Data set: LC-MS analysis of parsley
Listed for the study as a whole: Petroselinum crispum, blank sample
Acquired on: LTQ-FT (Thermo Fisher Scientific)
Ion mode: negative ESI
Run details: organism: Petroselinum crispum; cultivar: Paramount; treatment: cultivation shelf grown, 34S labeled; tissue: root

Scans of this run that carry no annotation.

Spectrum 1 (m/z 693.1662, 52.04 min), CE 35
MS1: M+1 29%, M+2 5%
peaks <- data.frame(productMz = c(649.1604, 675.3973, 563.4074, 642.4026, 644.2664, 611.4310, 674.3121, 554.5629, 664.1159, 465.3447, 515.2975, 468.8098, 631.2912, 660.3653),
  int = c(999, 371, 248, 136, 129, 129, 115, 108, 106, 101, 100, 93, 90, 89))

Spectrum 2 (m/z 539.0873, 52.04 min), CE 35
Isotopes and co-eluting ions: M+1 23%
peaks <- data.frame(productMz = c(285.0721, 495.1511, 328.9606),
  int = c(999, 239, 30))

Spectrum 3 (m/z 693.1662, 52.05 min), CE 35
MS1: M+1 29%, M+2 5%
peaks <- data.frame(productMz = c(650.2326, 676.4283, 579.2927, 578.3242, 632.4106, 648.2245, 565.3825, 675.1229, 484.4396, 564.3596, 253.9842, 389.1014, 517.7729, 539.1154),
  int = c(999, 614, 443, 379, 335, 319, 311, 296, 254, 248, 230, 177, 160, 159))

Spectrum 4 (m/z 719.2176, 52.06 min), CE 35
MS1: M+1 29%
peaks <- data.frame(productMz = c(546.2653, 564.2571, 269.1026, 545.2302, 270.0904, 547.2739, 563.2281, 565.3445, 450.2719, 449.2567, 600.3781, 271.1555, 702.1672),
  int = c(999, 365, 322, 318, 240, 200, 132, 84, 69, 36, 25, 21, 20))

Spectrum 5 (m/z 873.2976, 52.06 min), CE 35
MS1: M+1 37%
peaks <- data.frame(productMz = c(829.2692, 830.3395, 308.1346, 600.2480, 744.2662, 855.3177, 564.2448, 811.3576, 601.2883, 566.3432, 856.3489, 272.1072, 745.3671, 520.2981),
  int = c(999, 260, 247, 235, 193, 154, 91, 60, 57, 54, 50, 43, 40, 37))

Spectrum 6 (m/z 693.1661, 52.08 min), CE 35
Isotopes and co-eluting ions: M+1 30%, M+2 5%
peaks <- data.frame(productMz = c(649.1998, 563.3626, 675.6121, 673.7835, 549.3384, 564.5084, 497.4087, 672.2543, 657.7228, 596.4676, 633.3647, 647.3045, 607.2264, 381.1625),
  int = c(999, 137, 106, 93, 72, 70, 67, 60, 57, 56, 55, 55, 48, 43))

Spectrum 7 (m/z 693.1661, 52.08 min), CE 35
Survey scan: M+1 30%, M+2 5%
peaks <- data.frame(productMz = c(676.3738, 579.2480, 650.4505, 517.5126, 675.6736, 564.2282, 565.2086, 536.3532, 337.2535, 345.1258, 565.8555, 578.3188, 497.1917, 568.4204),
  int = c(999, 844, 812, 460, 389, 366, 335, 325, 302, 282, 272, 258, 224, 203))

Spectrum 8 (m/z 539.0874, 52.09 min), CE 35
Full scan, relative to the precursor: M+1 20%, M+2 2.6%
peaks <- data.frame(productMz = c(285.1321, 495.1746, 329.1158),
  int = c(999, 238, 42))

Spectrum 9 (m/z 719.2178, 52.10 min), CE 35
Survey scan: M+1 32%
peaks <- data.frame(productMz = c(546.2624, 564.2955, 547.2041, 545.2316, 269.0483, 270.0725, 565.2597, 563.2277, 450.2673, 449.2787, 271.1774, 600.2914, 703.3102),
  int = c(999, 355, 335, 308, 306, 200, 129, 106, 56, 39, 36, 31, 27))

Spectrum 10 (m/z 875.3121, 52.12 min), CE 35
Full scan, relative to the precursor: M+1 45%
peaks <- data.frame(productMz = c(566.2702, 830.2595, 308.1547, 746.3713, 857.2897, 602.3915, 272.1122, 601.5452, 565.5901, 745.2600, 831.2914, 829.5439, 856.2925, 845.3090),
  int = c(999, 558, 476, 343, 244, 157, 148, 140, 131, 128, 126, 84, 80, 74))

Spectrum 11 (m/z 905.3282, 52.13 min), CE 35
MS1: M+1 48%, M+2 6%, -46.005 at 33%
peaks <- data.frame(productMz = c(887.3395, 776.3737, 632.2641, 875.5292, 272.1610, 873.2694, 600.4195, 308.1734, 596.2747, 886.3922, 531.1651, 775.3660, 359.2413, 631.3845),
  int = c(999, 818, 812, 686, 493, 369, 224, 180, 179, 155, 128, 121, 112, 104))

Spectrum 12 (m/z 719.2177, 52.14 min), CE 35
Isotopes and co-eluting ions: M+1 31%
peaks <- data.frame(productMz = c(546.2641, 564.2879, 545.3227, 269.0955, 270.1117, 547.2975, 563.4224, 565.3654, 450.3630, 449.3032, 271.1125, 600.2690, 702.5482),
  int = c(999, 385, 360, 286, 249, 231, 155, 92, 67, 48, 32, 29, 27))

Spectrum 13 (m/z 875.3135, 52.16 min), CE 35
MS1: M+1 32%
peaks <- data.frame(productMz = c(566.2199, 308.0721, 746.3304, 857.2305, 602.2976, 272.1223, 830.3663, 856.1105, 254.2302, 831.1927, 601.5121, 745.3016, 567.0955, 548.2503),
  int = c(999, 318, 210, 194, 125, 116, 112, 69, 58, 52, 39, 36, 32, 26))

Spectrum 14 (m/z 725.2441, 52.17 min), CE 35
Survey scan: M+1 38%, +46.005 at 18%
peaks <- data.frame(productMz = c(367.1602, 327.1286, 339.2492, 545.3002, 223.0652, 695.2809, 309.2416, 205.0746, 246.9346, 707.5205),
  int = c(999, 81, 79, 76, 59, 28, 23, 22, 21, 20))

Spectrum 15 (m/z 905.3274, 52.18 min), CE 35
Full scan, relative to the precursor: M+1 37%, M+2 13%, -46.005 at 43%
peaks <- data.frame(productMz = c(887.2696, 632.2570, 776.3316, 875.3574, 873.3175, 272.1018, 308.1499, 531.2719, 600.3592, 596.3697, 886.5358, 775.6112, 709.3854, 614.0115),
  int = c(999, 698, 614, 571, 314, 243, 204, 198, 187, 175, 166, 73, 71, 65))

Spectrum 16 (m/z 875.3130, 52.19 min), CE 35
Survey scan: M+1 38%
peaks <- data.frame(productMz = c(566.2617, 308.1006, 746.2599, 602.2108, 830.3118, 857.3096, 272.1856, 856.4078, 745.3032, 254.0802, 548.3710, 567.1927, 601.2800),
  int = c(999, 327, 254, 157, 155, 142, 112, 70, 59, 53, 45, 44, 29))

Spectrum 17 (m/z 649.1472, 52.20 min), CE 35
peaks <- data.frame(productMz = c(313.1311, 607.1622, 355.0911, 589.2238, 298.1861, 419.1741, 297.0754, 517.0678, 299.2485, 606.3636, 269.1261),
  int = c(999, 232, 123, 99, 76, 60, 50, 38, 31, 29, 26))

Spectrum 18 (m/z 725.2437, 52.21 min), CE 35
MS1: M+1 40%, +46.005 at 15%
peaks <- data.frame(productMz = c(367.1563, 339.2471, 223.1116, 327.2383, 309.1660, 205.0890, 710.3492, 545.1973, 680.1461),
  int = c(999, 92, 49, 44, 43, 34, 33, 31, 23))

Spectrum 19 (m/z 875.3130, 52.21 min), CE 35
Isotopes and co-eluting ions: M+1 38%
peaks <- data.frame(productMz = c(566.2332, 308.1238, 746.2407, 602.1823, 857.2650, 567.2765, 272.1036, 858.3083, 747.2703, 254.1833, 603.2988, 548.2739, 309.2086, 437.2188),
  int = c(999, 409, 309, 226, 203, 196, 130, 70, 61, 52, 51, 31, 29, 22))

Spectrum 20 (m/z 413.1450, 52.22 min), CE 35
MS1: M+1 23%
peaks <- data.frame(productMz = c(209.0263, 194.1117, 353.1668, 179.0151, 371.1943, 287.0742),
  int = c(999, 154, 85, 75, 58, 29))

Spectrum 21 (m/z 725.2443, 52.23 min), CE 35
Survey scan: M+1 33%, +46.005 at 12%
peaks <- data.frame(productMz = c(367.1442, 327.2336, 339.2419, 223.0879, 309.2498, 204.9584, 545.3088, 247.0828, 710.2679, 324.2764, 680.4136),
  int = c(999, 74, 72, 47, 43, 42, 29, 27, 25, 24, 22))

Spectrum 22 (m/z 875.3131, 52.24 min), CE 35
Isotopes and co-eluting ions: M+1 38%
peaks <- data.frame(productMz = c(566.2994, 308.1302, 746.2943, 857.2382, 567.3909, 602.1940, 272.1306, 747.3441, 254.0863, 858.3973, 548.3195, 290.1053, 309.0652),
  int = c(999, 381, 289, 191, 179, 172, 120, 52, 44, 43, 42, 29, 25))

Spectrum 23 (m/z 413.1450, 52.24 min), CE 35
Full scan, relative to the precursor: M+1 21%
peaks <- data.frame(productMz = c(209.0757, 194.1188, 179.1118, 353.1613, 371.2061, 287.2407),
  int = c(999, 162, 90, 60, 50, 31))

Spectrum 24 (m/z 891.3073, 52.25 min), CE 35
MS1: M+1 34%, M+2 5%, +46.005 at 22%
peaks <- data.frame(productMz = c(582.2801, 873.4919, 306.1225, 308.1039, 872.7983, 272.1238, 744.4786, 564.3120, 581.2603, 762.5086, 761.7344, 855.3754, 545.3809, 600.1143),
  int = c(999, 491, 305, 262, 189, 112, 99, 82, 67, 66, 61, 49, 48, 47))

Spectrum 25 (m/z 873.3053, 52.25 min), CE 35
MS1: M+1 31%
peaks <- data.frame(productMz = c(829.4245, 564.2932, 566.2393, 744.3483, 855.3211, 308.2034, 600.2709, 306.1620, 272.1984, 828.4461, 599.6533, 854.6037, 254.1796, 811.3449),
  int = c(999, 913, 862, 771, 755, 663, 618, 378, 284, 167, 136, 131, 98, 81))

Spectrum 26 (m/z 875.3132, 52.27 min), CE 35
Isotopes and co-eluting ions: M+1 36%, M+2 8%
peaks <- data.frame(productMz = c(566.2932, 308.1214, 746.2979, 567.3232, 857.2848, 602.2062, 272.1379, 747.3284, 858.2508, 548.3051, 254.1228, 603.2512, 309.2932),
  int = c(999, 340, 291, 192, 183, 169, 137, 70, 58, 56, 42, 42, 23))

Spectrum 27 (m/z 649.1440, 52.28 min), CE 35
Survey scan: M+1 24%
peaks <- data.frame(productMz = c(313.1004, 607.2064, 589.1990, 355.0656, 419.1944, 298.0956, 297.0812, 517.1649, 606.5156, 605.2101, 299.2522, 473.5378, 243.0965),
  int = c(999, 212, 148, 124, 120, 68, 68, 66, 50, 40, 39, 35, 22))

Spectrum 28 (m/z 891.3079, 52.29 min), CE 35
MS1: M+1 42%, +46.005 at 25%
peaks <- data.frame(productMz = c(582.2183, 873.4291, 306.1223, 308.1193, 872.5661, 272.1313, 600.3071, 744.4059, 829.4192, 762.2136, 564.1757, 695.2930, 502.4329, 693.2297),
  int = c(999, 669, 289, 269, 115, 87, 76, 69, 65, 63, 48, 47, 44, 37))

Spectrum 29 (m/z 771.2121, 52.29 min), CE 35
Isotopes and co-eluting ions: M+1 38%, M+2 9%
peaks <- data.frame(productMz = c(753.2702, 417.2021, 741.2851, 635.2424, 339.1362, 399.2269, 727.4714, 321.1807, 721.2817, 353.1986),
  int = c(999, 921, 470, 358, 124, 121, 34, 27, 26, 22))

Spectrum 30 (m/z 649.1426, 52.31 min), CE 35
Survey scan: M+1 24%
peaks <- data.frame(productMz = c(313.0867, 607.2672, 589.2208, 355.1950, 419.1400, 298.2087, 473.4973, 606.6419, 517.1478, 243.0381, 605.2419, 297.1520, 457.4410, 327.2391),
  int = c(999, 260, 246, 132, 128, 96, 85, 84, 61, 61, 50, 47, 24, 23))

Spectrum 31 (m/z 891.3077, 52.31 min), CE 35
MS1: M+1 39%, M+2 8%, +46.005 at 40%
peaks <- data.frame(productMz = c(582.2414, 873.4370, 306.1511, 308.2071, 872.7089, 272.0687, 861.3784, 744.0284, 762.2037, 581.6092, 695.3542, 618.3871, 564.1826, 829.3843),
  int = c(999, 785, 290, 206, 183, 154, 143, 132, 132, 97, 84, 62, 60, 55))

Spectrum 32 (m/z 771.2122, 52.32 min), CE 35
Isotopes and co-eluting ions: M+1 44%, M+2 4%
peaks <- data.frame(productMz = c(753.3455, 417.2676, 741.3196, 635.3354, 339.2464, 399.2322, 321.2220, 726.4954, 721.4135, 727.4073),
  int = c(999, 919, 521, 350, 159, 117, 30, 25, 25, 25))

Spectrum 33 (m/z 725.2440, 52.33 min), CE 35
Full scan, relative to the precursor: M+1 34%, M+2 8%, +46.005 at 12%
peaks <- data.frame(productMz = c(367.1260, 368.2205, 327.2252, 339.2441, 223.1447, 205.0955, 324.1506, 309.2363, 247.0785),
  int = c(999, 169, 66, 59, 56, 42, 22, 22, 21))

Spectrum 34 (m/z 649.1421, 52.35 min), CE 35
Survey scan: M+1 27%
peaks <- data.frame(productMz = c(313.0981, 607.0923, 589.3913, 473.4413, 605.2083, 419.1647, 355.1202, 298.3059, 588.7844, 242.8760, 631.2775, 297.0403, 517.0140, 337.2834),
  int = c(999, 325, 255, 182, 159, 142, 140, 86, 60, 40, 38, 38, 37, 27))

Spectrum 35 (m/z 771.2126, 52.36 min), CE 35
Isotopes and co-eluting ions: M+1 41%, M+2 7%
peaks <- data.frame(productMz = c(417.1810, 753.2120, 741.2729, 635.3267, 339.1006, 399.2515, 727.3775),
  int = c(999, 998, 496, 341, 161, 121, 33))

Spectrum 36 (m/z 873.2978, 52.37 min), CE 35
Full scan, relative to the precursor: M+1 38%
peaks <- data.frame(productMz = c(600.2686, 855.2359, 744.4539, 308.1829, 566.1813, 829.3588, 272.1135, 743.7975, 564.4238, 599.6215, 811.3386, 254.0784, 306.0918, 854.2706),
  int = c(999, 856, 796, 633, 598, 506, 383, 327, 262, 221, 144, 134, 113, 105))

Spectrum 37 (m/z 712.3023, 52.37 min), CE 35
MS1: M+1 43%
peaks <- data.frame(productMz = c(566.2153, 667.4350, 694.2631, 668.5251, 695.3707, 666.4802, 272.2148),
  int = c(999, 215, 69, 58, 55, 32, 21))

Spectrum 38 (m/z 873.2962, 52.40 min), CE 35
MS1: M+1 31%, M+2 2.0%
peaks <- data.frame(productMz = c(855.2778, 600.3145, 744.4572, 308.2197, 566.1981, 829.3639, 599.6851, 564.3557, 743.7659, 272.1040, 854.4147, 729.3926, 811.2496, 828.3077),
  int = c(999, 942, 836, 479, 474, 369, 310, 254, 233, 196, 166, 156, 139, 124))

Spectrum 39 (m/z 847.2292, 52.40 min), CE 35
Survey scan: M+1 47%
peaks <- data.frame(productMz = c(803.3063, 802.5870),
  int = c(999, 118))

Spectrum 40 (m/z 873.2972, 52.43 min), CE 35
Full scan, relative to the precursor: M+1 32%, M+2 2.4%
peaks <- data.frame(productMz = c(600.2518, 855.4452, 744.4348, 308.1234, 743.6407, 272.0903, 566.3272, 564.4001, 854.6772, 829.4421, 729.4657, 811.5244, 582.2469, 726.3516),
  int = c(999, 649, 630, 259, 178, 172, 170, 154, 153, 129, 108, 97, 93, 70))

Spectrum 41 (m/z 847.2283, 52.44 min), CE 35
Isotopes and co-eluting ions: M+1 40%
peaks <- data.frame(productMz = c(803.2870, 802.3351, 829.4142),
  int = c(999, 66, 42))

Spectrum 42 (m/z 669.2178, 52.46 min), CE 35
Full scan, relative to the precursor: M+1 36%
peaks <- data.frame(productMz = c(311.1299, 339.2700, 327.2488, 417.2363, 325.2407, 309.2368, 313.2410, 639.5373, 295.2311, 651.3157, 324.1786, 623.2405, 296.2513),
  int = c(999, 153, 71, 62, 61, 52, 48, 40, 38, 24, 24, 23, 21))

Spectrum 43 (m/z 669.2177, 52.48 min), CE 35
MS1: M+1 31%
peaks <- data.frame(productMz = c(311.0998, 339.1454, 327.2496, 417.3183, 639.3255, 295.1327, 309.2831, 651.3831, 313.2467, 325.2695, 324.2527),
  int = c(999, 110, 108, 80, 58, 47, 43, 40, 35, 33, 31))

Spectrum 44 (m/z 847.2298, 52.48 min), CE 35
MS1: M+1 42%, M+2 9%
peaks <- data.frame(productMz = c(803.3961, 802.0974, 828.8193),
  int = c(999, 32, 23))

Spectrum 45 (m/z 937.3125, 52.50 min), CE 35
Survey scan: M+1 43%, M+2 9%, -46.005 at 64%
peaks <- data.frame(productMz = c(741.3823, 893.3528, 775.1576, 808.3615, 919.0015, 717.7788, 625.4910, 632.1304, 830.5314, 923.2080, 889.0708, 628.2167, 839.8280, 644.5118),
  int = c(999, 995, 940, 905, 729, 541, 494, 486, 458, 444, 426, 419, 403, 397))

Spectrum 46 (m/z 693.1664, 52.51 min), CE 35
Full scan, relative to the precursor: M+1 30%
peaks <- data.frame(productMz = c(498.1499, 674.3640, 647.9189, 564.3707, 497.2134, 649.2183, 675.2696, 482.0107, 307.9528, 516.3383, 563.3387, 445.2776, 678.2194, 517.4728),
  int = c(999, 891, 842, 651, 588, 579, 526, 509, 421, 389, 375, 368, 342, 333))

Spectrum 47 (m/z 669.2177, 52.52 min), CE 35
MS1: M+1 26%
peaks <- data.frame(productMz = c(311.1220, 339.1926, 327.2238, 417.3008, 313.1770, 294.9975, 309.2875, 639.3568, 324.1088, 651.2883, 325.2402),
  int = c(999, 146, 86, 45, 43, 41, 40, 36, 32, 27, 27))

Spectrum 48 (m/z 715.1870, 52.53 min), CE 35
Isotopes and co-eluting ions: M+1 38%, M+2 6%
peaks <- data.frame(productMz = c(547.2338, 271.1028, 415.1926, 565.2861, 579.2606, 433.1696, 529.3513, 671.3840, 270.0936, 587.3643, 503.2690, 325.2067),
  int = c(999, 333, 318, 309, 86, 85, 48, 37, 34, 34, 25, 22))

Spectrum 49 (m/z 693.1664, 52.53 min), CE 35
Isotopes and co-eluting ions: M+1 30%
peaks <- data.frame(productMz = c(337.1407, 649.0324, 651.2828, 676.4013, 677.2137, 606.8297, 327.2992, 650.3688, 665.4752, 306.2795, 457.3004, 566.3302, 309.2653, 518.8218),
  int = c(999, 424, 157, 135, 118, 99, 82, 82, 79, 66, 64, 51, 51, 40))

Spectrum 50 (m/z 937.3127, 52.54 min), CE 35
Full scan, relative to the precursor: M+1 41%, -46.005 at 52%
peaks <- data.frame(productMz = c(919.4574, 664.5755, 893.5136, 851.4496, 918.7521, 885.2662, 898.2681, 683.3303, 774.7107, 354.0907, 732.2089, 669.3674, 700.0892, 337.0641),
  int = c(999, 390, 350, 343, 319, 293, 272, 247, 210, 201, 195, 182, 179, 178))

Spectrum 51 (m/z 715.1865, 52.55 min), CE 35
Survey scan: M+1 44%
peaks <- data.frame(productMz = c(547.2238, 271.2211, 415.2007, 565.2252, 433.2844, 579.3328, 671.3321, 529.3344, 270.3273, 325.2327, 587.2914),
  int = c(999, 293, 282, 220, 81, 74, 49, 33, 30, 22, 22))

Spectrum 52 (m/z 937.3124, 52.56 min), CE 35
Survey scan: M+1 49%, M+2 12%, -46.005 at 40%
peaks <- data.frame(productMz = c(893.0943, 919.5145, 905.4623, 893.7851, 606.3456, 756.0396, 876.1896, 807.9846, 901.2357, 894.5331, 455.7012, 797.4086, 906.4164, 547.4617),
  int = c(999, 878, 723, 601, 548, 471, 467, 390, 365, 341, 328, 326, 315, 285))

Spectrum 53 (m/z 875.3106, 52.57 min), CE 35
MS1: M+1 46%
peaks <- data.frame(productMz = c(566.2697, 856.3297, 601.2157, 745.2852, 746.2951, 857.3647, 602.2422, 308.2435, 272.0936, 600.2479, 830.3608, 730.3625, 565.6270, 831.4503),
  int = c(999, 683, 649, 534, 528, 449, 429, 380, 299, 293, 186, 158, 99, 95))

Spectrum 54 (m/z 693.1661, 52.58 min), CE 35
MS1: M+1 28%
peaks <- data.frame(productMz = c(337.1371, 649.0316, 327.2519, 339.1460, 650.4217, 647.2685, 677.4783, 676.4357, 309.2881, 514.6119, 679.7880, 665.0734, 619.9742),
  int = c(999, 150, 101, 61, 34, 33, 28, 24, 24, 23, 23, 20, 20))

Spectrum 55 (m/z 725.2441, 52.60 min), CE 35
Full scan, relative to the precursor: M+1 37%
peaks <- data.frame(productMz = c(367.1663, 327.1800, 339.2945, 223.1548, 205.0520, 710.3147, 309.2126, 707.4246, 677.3320, 247.0675),
  int = c(999, 80, 80, 60, 32, 31, 27, 25, 24, 20))

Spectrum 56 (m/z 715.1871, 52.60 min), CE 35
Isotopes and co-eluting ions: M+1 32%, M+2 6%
peaks <- data.frame(productMz = c(547.2660, 271.1678, 415.2500, 565.3265, 433.2009, 579.2640, 671.2057, 270.1927, 529.2352, 489.1903),
  int = c(999, 336, 300, 247, 87, 76, 40, 37, 27, 22))

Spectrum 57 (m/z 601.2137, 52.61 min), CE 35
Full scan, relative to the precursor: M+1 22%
peaks <- data.frame(productMz = c(519.3336, 343.2573, 457.2722, 439.2156, 329.2369, 583.2822, 475.2502, 325.1347, 501.1627),
  int = c(999, 134, 106, 54, 36, 26, 22, 22, 20))

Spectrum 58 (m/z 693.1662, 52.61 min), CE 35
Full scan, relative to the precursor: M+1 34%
peaks <- data.frame(productMz = c(337.1226, 648.9609, 339.2647, 327.1931, 677.4359, 324.0766, 309.2755, 313.0685, 650.4214, 665.2538),
  int = c(999, 78, 76, 56, 54, 35, 27, 24, 22, 20))

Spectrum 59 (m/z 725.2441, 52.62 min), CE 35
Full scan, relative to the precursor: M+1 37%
peaks <- data.frame(productMz = c(367.1487, 368.1926, 339.1478, 327.2547, 223.0657, 309.1660, 205.1043, 710.2922, 247.1180),
  int = c(999, 165, 86, 79, 61, 33, 33, 30, 21))

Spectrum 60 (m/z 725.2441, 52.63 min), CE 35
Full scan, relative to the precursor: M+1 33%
peaks <- data.frame(productMz = c(367.1404, 327.2795, 339.2330, 223.0276, 205.1552, 247.1517, 710.3458),
  int = c(999, 71, 65, 46, 42, 30, 25))

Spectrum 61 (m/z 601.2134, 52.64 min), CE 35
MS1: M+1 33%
peaks <- data.frame(productMz = c(519.2393, 343.1960, 457.1891, 329.1639, 439.1769, 501.3208),
  int = c(999, 136, 94, 55, 40, 30))

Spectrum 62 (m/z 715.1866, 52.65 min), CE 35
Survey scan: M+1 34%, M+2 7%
peaks <- data.frame(productMz = c(547.2396, 271.1450, 548.2602, 415.2136, 565.2610, 433.1994, 566.3555, 416.1940, 272.1885, 579.2327, 270.2946, 671.2852, 529.2283, 434.2773),
  int = c(999, 369, 335, 306, 264, 109, 104, 99, 73, 57, 44, 41, 37, 32))

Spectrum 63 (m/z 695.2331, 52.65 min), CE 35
peaks <- data.frame(productMz = c(337.1376, 339.2156, 327.2656, 324.2517, 649.0952, 309.3295),
  int = c(999, 78, 62, 32, 28, 27))

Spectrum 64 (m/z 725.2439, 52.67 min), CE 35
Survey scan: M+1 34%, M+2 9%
peaks <- data.frame(productMz = c(367.1678, 339.1494, 327.2006, 223.1541, 205.0398, 309.1429, 247.1487),
  int = c(999, 77, 73, 52, 45, 37, 21))

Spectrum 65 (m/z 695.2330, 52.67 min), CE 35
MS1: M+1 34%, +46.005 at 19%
peaks <- data.frame(productMz = c(337.1688, 339.1862, 648.9875, 327.2769, 309.1473, 324.2504, 325.3233),
  int = c(999, 77, 68, 39, 28, 22, 20))

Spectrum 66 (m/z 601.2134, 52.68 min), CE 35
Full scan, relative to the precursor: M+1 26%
peaks <- data.frame(productMz = c(519.2419, 343.2881, 457.2651, 329.1115, 439.2522, 501.1565),
  int = c(999, 140, 83, 49, 37, 25))

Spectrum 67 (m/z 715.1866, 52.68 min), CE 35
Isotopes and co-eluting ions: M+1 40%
peaks <- data.frame(productMz = c(547.2800, 548.2841, 271.1144, 415.1910, 565.3013, 433.2344, 566.2599, 416.1924, 579.2590, 272.2032, 270.3396, 529.3149, 671.1768, 580.3048),
  int = c(999, 379, 326, 289, 229, 109, 108, 90, 88, 66, 50, 49, 39, 35))

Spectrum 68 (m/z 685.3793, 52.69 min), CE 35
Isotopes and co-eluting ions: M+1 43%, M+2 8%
peaks <- data.frame(productMz = c(523.4409, 522.2554, 477.5300, 505.4501, 667.6060),
  int = c(999, 132, 125, 33, 20))

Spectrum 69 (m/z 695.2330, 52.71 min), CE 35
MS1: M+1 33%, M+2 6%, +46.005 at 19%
peaks <- data.frame(productMz = c(337.1086, 327.2094, 648.9778, 339.1415, 309.1370, 324.2900),
  int = c(999, 76, 74, 70, 27, 23))

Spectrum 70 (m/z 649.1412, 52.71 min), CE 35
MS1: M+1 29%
peaks <- data.frame(productMz = c(473.4330, 589.3176, 605.0829, 631.4061, 607.0557, 313.2188, 455.2642, 587.5444, 335.0842),
  int = c(999, 247, 164, 154, 124, 117, 43, 35, 25))

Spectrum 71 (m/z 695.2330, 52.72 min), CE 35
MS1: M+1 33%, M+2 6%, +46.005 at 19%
peaks <- data.frame(productMz = c(337.1166, 338.1809, 327.1161, 339.1689, 665.3134, 340.1804, 309.1203, 328.2126, 677.3340, 678.3981),
  int = c(999, 303, 97, 91, 34, 32, 28, 27, 22, 22))

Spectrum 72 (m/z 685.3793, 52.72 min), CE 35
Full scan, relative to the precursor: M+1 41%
peaks <- data.frame(productMz = c(523.4239, 522.5536, 477.4618, 505.4450, 641.2062),
  int = c(999, 166, 122, 52, 22))

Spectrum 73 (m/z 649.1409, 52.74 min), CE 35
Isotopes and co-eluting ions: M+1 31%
peaks <- data.frame(productMz = c(473.3821, 589.2659, 631.3738, 313.1695, 607.2184, 587.4645, 605.3469, 455.3166),
  int = c(999, 183, 172, 53, 52, 50, 44, 25))

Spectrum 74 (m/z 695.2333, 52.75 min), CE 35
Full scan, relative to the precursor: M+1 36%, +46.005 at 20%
peaks <- data.frame(productMz = c(337.1623, 338.1525, 339.2042, 327.1335, 309.0830, 677.4511),
  int = c(999, 227, 68, 62, 27, 22))

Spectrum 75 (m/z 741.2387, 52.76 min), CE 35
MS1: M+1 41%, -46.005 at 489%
peaks <- data.frame(productMz = c(697.3137, 405.3438, 723.4054, 545.0709, 403.2463, 404.7007, 722.7513, 695.3297, 659.9464, 308.1777, 369.3630, 638.6856, 681.5543, 605.2842),
  int = c(999, 577, 255, 172, 143, 141, 133, 128, 108, 101, 96, 88, 77, 75))

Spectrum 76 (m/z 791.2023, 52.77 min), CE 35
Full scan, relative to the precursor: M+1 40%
peaks <- data.frame(productMz = c(747.3327, 773.3336, 545.6243, 588.3231, 589.3302, 606.3657, 477.1769, 713.3438),
  int = c(999, 47, 47, 33, 24, 23, 21, 21))

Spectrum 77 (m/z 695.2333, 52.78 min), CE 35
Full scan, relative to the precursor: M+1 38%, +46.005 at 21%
peaks <- data.frame(productMz = c(337.1202, 338.1272, 339.1310, 327.1046, 309.0941),
  int = c(999, 179, 69, 58, 26))

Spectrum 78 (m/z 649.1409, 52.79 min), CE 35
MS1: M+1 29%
peaks <- data.frame(productMz = c(473.3674, 605.2825, 589.3150, 631.3502, 313.2559, 587.5511, 607.2353, 455.3984),
  int = c(999, 156, 154, 137, 84, 75, 35, 32))

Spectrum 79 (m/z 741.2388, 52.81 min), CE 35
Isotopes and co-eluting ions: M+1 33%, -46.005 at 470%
peaks <- data.frame(productMz = c(697.3661, 405.1354, 545.2100, 723.3018, 696.7661, 699.2524, 623.3381, 404.2231, 722.6593, 655.3393, 361.1639, 449.1701, 681.4476, 308.2146),
  int = c(999, 354, 229, 207, 187, 178, 170, 158, 147, 138, 124, 122, 113, 109))

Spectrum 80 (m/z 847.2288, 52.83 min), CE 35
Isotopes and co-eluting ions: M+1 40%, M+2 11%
peaks <- data.frame(productMz = c(803.4274, 802.7678),
  int = c(999, 124))

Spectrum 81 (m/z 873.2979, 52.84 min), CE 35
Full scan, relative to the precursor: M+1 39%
peaks <- data.frame(productMz = c(600.3602, 744.3766, 855.3010, 272.1551, 564.2546, 729.2070, 599.5759, 308.0910, 829.3839, 854.2473, 566.3238, 726.2861, 582.1564, 811.4130),
  int = c(999, 781, 618, 237, 170, 139, 135, 111, 110, 94, 92, 68, 57, 55))

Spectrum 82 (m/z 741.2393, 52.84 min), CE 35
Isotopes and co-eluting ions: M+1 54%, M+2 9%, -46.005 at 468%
peaks <- data.frame(productMz = c(697.2237, 723.3393, 405.2688, 705.0983, 623.2609, 641.1210, 565.1743, 655.2609, 721.4062, 367.2144, 537.4315, 545.2578, 679.6540, 417.2845),
  int = c(999, 345, 258, 171, 171, 148, 123, 105, 103, 103, 97, 97, 84, 78))

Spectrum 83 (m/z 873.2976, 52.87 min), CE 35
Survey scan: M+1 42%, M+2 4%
peaks <- data.frame(productMz = c(600.3072, 744.3488, 855.4146, 599.6920, 272.1495, 564.3864, 743.7237, 854.7376, 308.1000, 729.2927, 829.4090, 566.3815, 726.4457, 422.3051),
  int = c(999, 607, 558, 278, 242, 199, 168, 153, 136, 134, 126, 92, 89, 76))

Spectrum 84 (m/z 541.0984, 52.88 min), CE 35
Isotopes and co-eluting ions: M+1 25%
peaks <- data.frame(productMz = c(379.1586, 495.3430, 523.2807, 361.1921, 343.1261, 255.2571, 467.5013, 299.2115, 305.3187, 497.3260),
  int = c(999, 51, 49, 40, 39, 33, 30, 28, 22, 21))

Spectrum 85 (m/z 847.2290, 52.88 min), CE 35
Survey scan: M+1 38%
peaks <- data.frame(productMz = c(803.2858, 829.3461),
  int = c(999, 32))

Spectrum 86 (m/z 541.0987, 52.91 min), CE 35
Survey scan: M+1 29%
peaks <- data.frame(productMz = c(379.1749, 495.4645, 523.1199, 343.1045, 185.0797, 203.0548, 261.2458, 497.2969, 317.3460, 479.4240),
  int = c(999, 60, 49, 46, 41, 39, 30, 22, 21, 21))

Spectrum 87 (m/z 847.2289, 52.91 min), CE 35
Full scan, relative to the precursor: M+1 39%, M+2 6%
peaks <- data.frame(productMz = c(803.2751, 803.8757),
  int = c(999, 25))

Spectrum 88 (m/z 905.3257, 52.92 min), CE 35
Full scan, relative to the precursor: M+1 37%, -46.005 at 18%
peaks <- data.frame(productMz = c(632.1842, 776.3914, 887.5107, 886.8801, 600.4354, 308.1857, 873.4467, 861.2654, 272.0818, 775.6628, 503.1949, 596.3354, 875.4622, 598.3210),
  int = c(999, 428, 310, 162, 139, 131, 126, 117, 77, 70, 69, 58, 46, 44))

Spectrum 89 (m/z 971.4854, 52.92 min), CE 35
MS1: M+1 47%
peaks <- data.frame(productMz = c(809.4984, 629.4855, 585.6069, 471.4825, 791.4315, 603.4973, 851.4111, 747.5847, 469.5526),
  int = c(999, 338, 100, 93, 84, 74, 45, 44, 22))

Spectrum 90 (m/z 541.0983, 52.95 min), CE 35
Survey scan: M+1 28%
peaks <- data.frame(productMz = c(379.2146, 495.1870, 361.4073, 497.2613, 184.9655, 493.3126, 329.2646),
  int = c(999, 50, 27, 24, 22, 21, 21))

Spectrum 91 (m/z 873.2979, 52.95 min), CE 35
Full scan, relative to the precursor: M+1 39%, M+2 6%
peaks <- data.frame(productMz = c(600.2228, 744.2853, 855.3591, 564.2648, 601.2377, 856.3257, 745.2871, 272.1451, 307.9874, 829.4167, 565.3080, 729.3658, 726.3271, 327.2111),
  int = c(999, 779, 632, 453, 307, 289, 220, 174, 142, 132, 118, 103, 92, 85))
